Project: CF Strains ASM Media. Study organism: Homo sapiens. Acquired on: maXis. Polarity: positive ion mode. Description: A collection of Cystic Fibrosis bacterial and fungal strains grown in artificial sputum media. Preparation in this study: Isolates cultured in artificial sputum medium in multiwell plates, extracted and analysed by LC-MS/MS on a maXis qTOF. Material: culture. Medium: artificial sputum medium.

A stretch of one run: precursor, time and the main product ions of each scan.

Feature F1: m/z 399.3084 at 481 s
399.309:100
397.802:4
384.323:9
382.245:5
381.254:8
361.063:8
343.212:7
340.327:9
337.206:9
305.244:7
298.232:6
296.292:7
285.235:9
284.263:8
265.257:9
262.255:6
254.925:9
248.094:6
227.143:7
184.071:7
162.061:6
157.099:7
130.995:7
87.045:9
86.098:10
82.063:7

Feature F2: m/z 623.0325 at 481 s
623.034:58
621.306:25
621.212:25
620.439:25
541.013:39
540.008:100
514.283:25
483.402:65
477.997:77
475.994:45
466.316:25
455.998:51
451.269:27
439.415:59
415.980:28
396.966:28
393.969:34
391.973:30
355.281:25
354.947:26
353.963:25
352.017:31
329.952:25
311.002:28
290.931:28
271.287:26
270.989:26
264.268:48
250.253:25
249.992:31
212.912:26
204.982:29
171.026:31
169.196:28
127.001:26
95.085:25

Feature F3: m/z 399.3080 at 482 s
399.307:100
380.320:8
353.358:8
339.883:9
326.071:10
283.255:7
269.130:11
264.270:6
185.071:8
184.071:9
164.931:10
163.004:7
155.085:7
147.118:10
145.099:5
124.115:11
119.086:9
111.116:13
108.076:10
75.966:10

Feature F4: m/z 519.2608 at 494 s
519.261:100
517.386:15
512.337:9
488.794:9
468.292:7
464.883:10
461.350:8
461.285:8
455.404:8
403.116:8
364.181:8
363.169:8
359.207:9
347.978:7
343.311:7
326.142:11
311.057:9
308.113:8
307.111:13
251.049:7
208.121:8
198.875:10
198.855:8
184.069:8
181.082:8
153.089:9
152.033:11
147.115:7
146.973:8
130.999:8
124.112:10
121.025:8
118.086:9
99.043:11
98.982:11
88.062:8

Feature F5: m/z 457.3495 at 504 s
457.347:100
442.408:5
438.350:11
417.344:4
392.333:9
387.193:6
386.309:8
378.314:6
363.291:7
353.245:8
324.222:5
264.261:9
256.075:4
252.105:11
240.260:5
235.057:8
214.085:9
185.152:9
176.970:10
171.114:9
168.986:10
168.080:11
145.102:10
141.072:10
137.982:7
131.911:5
123.118:7
99.987:8
87.099:7

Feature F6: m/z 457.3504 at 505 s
457.351:100
455.421:9
455.341:9
454.421:7
438.340:8
431.377:7
406.953:12
399.230:10
394.344:7
392.336:8
378.322:15
373.812:7
352.360:11
341.138:8
332.216:7
331.210:9
320.200:9
316.307:15
300.233:12
289.136:8
220.169:15
189.078:15
177.102:12
174.149:14
144.038:11
143.069:10

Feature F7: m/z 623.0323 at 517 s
623.026:82
620.374:58
558.009:65
541.000:38
540.001:76
507.995:52
503.355:48
503.087:37
487.309:38
478.018:56
477.983:42
476.018:52
471.817:42
456.004:45
415.973:56
411.972:38
390.858:52
381.258:44
354.269:35
340.081:46
329.955:38
326.832:38
307.265:37
286.189:37
265.275:43
264.266:100
233.177:40
233.144:37
228.129:40
191.953:35
184.070:39
166.925:41
165.114:48
107.071:42
103.007:39
87.093:44

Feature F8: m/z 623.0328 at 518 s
623.027:62
619.434:52
605.610:44
597.677:41
567.363:47
558.015:55
540.003:100
496.683:39
477.988:86
475.999:37
457.192:43
436.972:55
418.978:38
416.989:45
413.968:50
393.981:65
333.958:42
323.117:42
310.017:45
299.001:49
291.942:54
264.270:98
264.241:47
252.269:44
247.921:41
241.192:40
228.917:38
191.962:47
186.963:42
184.081:47
154.984:47
132.103:38
123.014:62
96.922:41
95.084:38
89.070:51

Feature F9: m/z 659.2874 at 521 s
659.287:100
657.345:6
641.318:6
639.304:6
638.327:13
620.504:7
611.485:4
607.395:4
603.582:6
592.344:4
583.255:6
582.236:8
575.427:4
527.190:7
521.471:6
517.395:6
505.467:5
495.152:6
493.256:4
490.140:6
477.157:4
440.107:5
394.090:8
389.280:6
351.253:7
337.023:5
311.296:4
305.248:6
282.285:7
264.274:6
256.266:4
184.069:7
166.923:4
144.074:8
129.104:6
109.101:6

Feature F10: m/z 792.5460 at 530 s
789.500:9
788.609:13
748.470:10
685.450:10
655.562:10
654.519:8
653.545:18
651.534:12
649.570:8
648.606:8
636.399:9
631.604:9
606.559:10
605.545:18
544.182:8
467.402:8
407.229:8
341.320:8
294.222:8
264.269:8
206.919:8
203.111:7
186.074:10
185.077:26
184.074:100
184.050:10
154.082:12
126.102:9
124.997:7
120.966:8
120.911:9
117.086:9
111.964:8
98.992:10
95.090:11
77.038:7

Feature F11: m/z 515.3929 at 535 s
515.392:100
513.400:14
513.259:10
512.507:8
499.319:11
496.152:7
495.493:12
482.329:5
481.252:10
479.818:6
475.300:10
475.053:9
429.397:9
411.162:11
399.242:10
383.170:5
370.216:7
369.195:10
329.151:12
302.016:13
287.199:10
284.269:9
257.255:16
256.263:9
239.242:7
238.824:10
220.084:9
184.074:10
181.087:12
139.037:8
126.053:5
120.970:13

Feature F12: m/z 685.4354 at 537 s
685.436:100
666.463:4
665.396:4
654.448:4
654.362:4
623.225:4
609.397:3
584.696:5
547.456:4
543.561:3
532.904:3
496.290:4
461.020:4
433.220:4
423.200:4
417.242:5
397.029:3
359.109:3
329.191:6
311.296:5
301.298:5
297.131:3
291.215:3
291.103:5
271.061:5
255.157:5
254.053:4
242.292:5
239.119:4
221.188:5
221.135:4
189.133:3
184.072:14
182.116:4
87.043:3
86.094:5
